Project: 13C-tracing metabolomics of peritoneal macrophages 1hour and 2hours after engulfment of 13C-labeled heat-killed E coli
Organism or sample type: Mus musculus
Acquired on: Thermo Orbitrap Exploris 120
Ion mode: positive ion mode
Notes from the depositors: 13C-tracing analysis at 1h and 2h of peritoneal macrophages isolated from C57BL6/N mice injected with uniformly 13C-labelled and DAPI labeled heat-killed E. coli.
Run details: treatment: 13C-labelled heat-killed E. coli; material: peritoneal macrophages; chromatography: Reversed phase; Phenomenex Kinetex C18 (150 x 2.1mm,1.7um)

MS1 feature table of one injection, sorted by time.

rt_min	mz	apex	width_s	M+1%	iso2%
2.34	383.204	7.6e4	2	-	-
2.34	444.309	7.6e4	2	-	-
2.34	425.356	5.8e4	18	-	-
2.34	616.463	1.7e5	2	37	-
2.34	221.154	1.1e5	2	-	-
2.35	572.437	3.0e5	2	29	-
2.35	400.306	5.0e4	2	-	-
2.35	442.389	5.0e4	5	-	-
2.35	356.280	7.9e4	1	-	-
2.35	727.451	6.2e4	1	73	-
2.35	321.251	5.8e4	2	-	-
2.35	361.235	5.4e4	2	-	-
2.35	183.988	4.8e4	2	-	-
2.36	328.321	6.5e5	3	25	-
2.36	528.411	4.2e5	2	27	-
2.36	350.303	2.9e5	3	19	-
2.36	286.310	9.0e4	6	-	-
2.36	533.366	4.9e4	1	-	-
2.36	484.385	6.0e5	2	29	-
2.36	527.403	1.7e5	3	58	-
2.36	405.167	1.5e5	2	28	-
2.36	400.212	9.9e4	2	-	-
2.36	705.437	9.8e4	2	70	-
2.36	489.340	6.7e4	2	-	-
2.37	683.424	1.1e5	2	100	-
2.37	482.288	5.1e4	2	-	-
2.37	85.076	1.2e6	2	-	-
2.37	440.358	7.8e5	2	23	-
2.37	279.159	3.0e5	2	21	-
2.37	661.411	1.7e5	2	68	-
2.37	445.314	1.7e5	2	29	-
2.37	149.023	1.0e5	2	-	-
2.37	529.881	6.2e4	3	62	-
2.37	663.889	4.9e4	2	75	-
2.38	396.332	7.5e5	2	20	-
2.38	126.103	5.5e5	2	5	-
2.38	401.287	3.3e5	2	21	-
2.38	151.098	2.4e5	2	-	-
2.38	379.305	7.8e4	1	-	-
2.38	558.319	5.6e4	3	-	-
2.38	641.876	5.4e4	2	-	-
2.38	164.118	4.7e4	5	-	-
2.38	352.306	7.3e5	2	20	-
2.38	357.261	4.6e5	1	19	-
2.38	428.373	4.0e5	3	28	-
2.38	335.279	3.3e5	2	19	-
2.38	639.398	2.1e5	2	69	-
2.38	313.235	6.8e5	2	17	-
2.38	308.280	6.1e5	2	17	-
2.38	291.253	5.7e5	2	20	-
2.38	617.385	2.8e5	2	73	-
2.38	339.208	1.3e5	1	-	-
2.38	619.863	7.8e4	2	62	-
2.38	771.577	5.8e4	28	-	-
2.38	361.190	5.0e4	1	-	-
2.39	595.372	2.9e5	2	80	-
2.39	269.209	9.3e4	2	-	-
2.39	597.849	7.3e4	2	112	-
2.39	505.390	1.1e5	3	73	-
2.39	575.836	7.2e4	2	91	-
2.39	480.309	7.2e4	3	-	-
2.39	321.167	6.1e4	2	-	-
2.40	573.359	2.7e5	2	76	-
2.40	272.258	6.9e4	2	-	-
2.40	456.335	4.9e4	2	-	-
2.40	551.345	1.8e5	2	62	-
2.40	553.823	8.7e4	1	41	-
2.40	325.227	5.8e4	1	-	-
2.40	163.117	5.1e4	1	-	-
2.41	824.538	7.6e4	42	-	-
2.41	125.090	7.4e4	5	-	-
2.41	529.332	6.5e4	2	-	-
2.41	102.128	1.1e6	20	-	-
2.41	338.342	5.3e5	3	23	-
2.41	320.256	6.2e4	7	-	-
2.41	531.810	5.1e4	1	-	-
2.42	435.118	7.6e4	1	-	-
2.42	564.296	1.9e5	2	40	-
2.42	569.251	9.8e4	2	36	-
2.42	107.061	4.7e4	5	-	-
2.43	483.377	8.4e4	2	54	-
2.43	717.455	6.1e4	2	-	-
2.44	430.914	1.1e5	29	-	-
2.44	678.480	8.7e4	2	-	-
2.44	712.498	5.2e4	5	-	-
2.44	425.215	4.0e5	3	18	-
2.44	438.298	1.6e5	4	-	-
2.44	714.214	1.2e5	8	68	44
2.44	634.453	1.1e5	2	46	-
2.44	850.251	7.9e4	5	67	61
2.45	420.885	8.1e4	27	-	-
2.45	488.873	5.5e4	22	-	-
2.45	590.427	1.3e5	2	38	-
2.45	460.280	4.9e4	3	-	-
2.46	546.400	1.3e5	2	30	-
2.46	586.453	5.9e4	1	-	-
2.46	126.103	7.9e5	3	-	-
2.46	128.118	7.6e5	3	6	-
2.46	87.092	5.0e5	2	-	-
2.46	110.071	4.8e5	4	-	-
